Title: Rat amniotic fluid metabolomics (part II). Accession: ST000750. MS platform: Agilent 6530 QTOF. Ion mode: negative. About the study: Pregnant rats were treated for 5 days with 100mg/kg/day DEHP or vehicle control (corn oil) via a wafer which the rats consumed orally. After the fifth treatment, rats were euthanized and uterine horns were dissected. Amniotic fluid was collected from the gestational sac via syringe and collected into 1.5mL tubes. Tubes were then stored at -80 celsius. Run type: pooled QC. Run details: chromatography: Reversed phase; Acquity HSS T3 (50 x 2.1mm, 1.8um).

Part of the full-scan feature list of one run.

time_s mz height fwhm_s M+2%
1477 164.837 1.8e3 6 -
1477 169.834 1.3e3 5 -
1477 169.869 1.3e3 4 -
1477 484.277 1.0e3 4 -
1477 606.200 1.0e3 5 -
1477 522.246 9.5e2 4 -
1478 132.872 2.4e3 5 -
1478 808.605 2.1e3 4 -
1478 818.628 1.7e3 4 -
1478 189.921 1.3e3 5 -
1478 155.866 1.0e3 22 -
1478 162.931 9.9e2 20 -
1478 814.595 9.6e2 3 -
1478 842.564 9.6e2 6 -
1478 620.221 9.5e2 6 -
1478 550.186 2.9e3 6 -
1479 851.629 2.3e3 4 -
1479 840.536 2.1e3 4 -
1480 898.500 1.1e3 5 -
1480 321.220 9.2e2 6 -
1480 914.535 3.7e3 6 20
1480 836.539 2.6e3 5 -
1480 982.524 1.4e3 6 -
1480 837.553 1.3e3 6 -
1481 908.516 4.6e3 4 21
1481 976.505 3.6e3 6 19
1481 904.517 1.4e3 3 40
1481 698.910 1.3e3 23 -
1481 966.480 1.2e3 5 46
1481 838.527 1.2e3 3 -
1481 864.522 1.3e3 5 -
1481 596.526 9.3e2 3 -
1482 586.497 1.6e3 4 -
1482 159.978 1.1e3 5 -
1482 171.947 1.0e3 14 -
1483 284.267 1.4e3 6 -
1483 194.924 1.3e3 5 -
1483 367.358 1.2e3 4 -
1483 878.585 9.5e2 5 -
1483 348.947 1.3e3 6 -
1484 363.945 9.1e2 14 -
1484 817.527 1.4e3 4 -
1484 953.534 1.2e3 54 -
1484 195.812 1.1e3 8 -
1484 884.511 9.2e2 5 -
1485 182.900 2.2e3 18 -
1485 878.492 1.3e3 4 -
1485 369.239 1.1e3 49 -
1485 197.808 1.0e3 9 -
1485 946.488 9.5e2 5 -
1485 812.581 4.0e3 4 19
1485 138.895 3.2e3 8 -
1485 232.918 1.3e3 3 -
1485 818.545 1.1e3 5 -
1486 801.614 1.4e3 5 -
1486 802.581 1.0e3 4 -
1486 880.568 9.3e2 3 -
1486 284.268 1.3e3 30 -
1487 716.524 2.8e3 5 16
1487 788.578 1.1e3 9 -
1487 698.917 9.6e2 5 -
1488 540.311 1.0e3 4 -
1488 924.510 1.4e3 8 -
1488 766.542 1.2e3 7 -
1489 940.551 4.8e3 6 -
1489 159.947 2.8e3 34 -
1489 540.316 1.5e3 5 -
1489 724.528 1.2e3 5 -
1489 958.510 1.0e3 8 -
1489 400.161 9.9e2 10 -
1489 862.544 4.5e3 8 40
1489 391.288 2.2e3 16 -
1489 890.524 2.1e3 7 23
1489 930.526 1.7e3 7 45
1489 403.165 1.4e3 29 -
1490 428.187 2.7e3 28 -
1490 148.931 2.0e3 15 -
1490 456.218 1.6e3 27 -
1490 992.499 1.5e3 8 49
1490 348.948 1.4e3 6 -
1490 925.512 1.1e3 13 -
1490 231.931 2.8e3 29 -
1490 807.586 2.2e3 5 -
1490 159.980 1.3e3 9 -
1491 256.236 1.9e3 31 -
1491 194.925 1.7e3 28 -
1491 165.897 1.6e3 8 -
1491 192.928 3.8e3 38 -
1492 381.259 1.2e3 19 -
1492 777.612 4.6e3 5 -
1492 790.540 3.0e3 5 -
1492 778.599 2.8e3 4 -
1492 344.093 1.2e3 9 -
1492 767.578 1.2e3 3 -
1493 362.945 2.7e3 32 -
1493 207.924 2.6e3 33 -
1493 227.201 2.6e3 31 -
1493 845.597 1.1e3 5 -
1493 232.923 1.1e3 8 -
1493 838.596 4.4e3 5 25
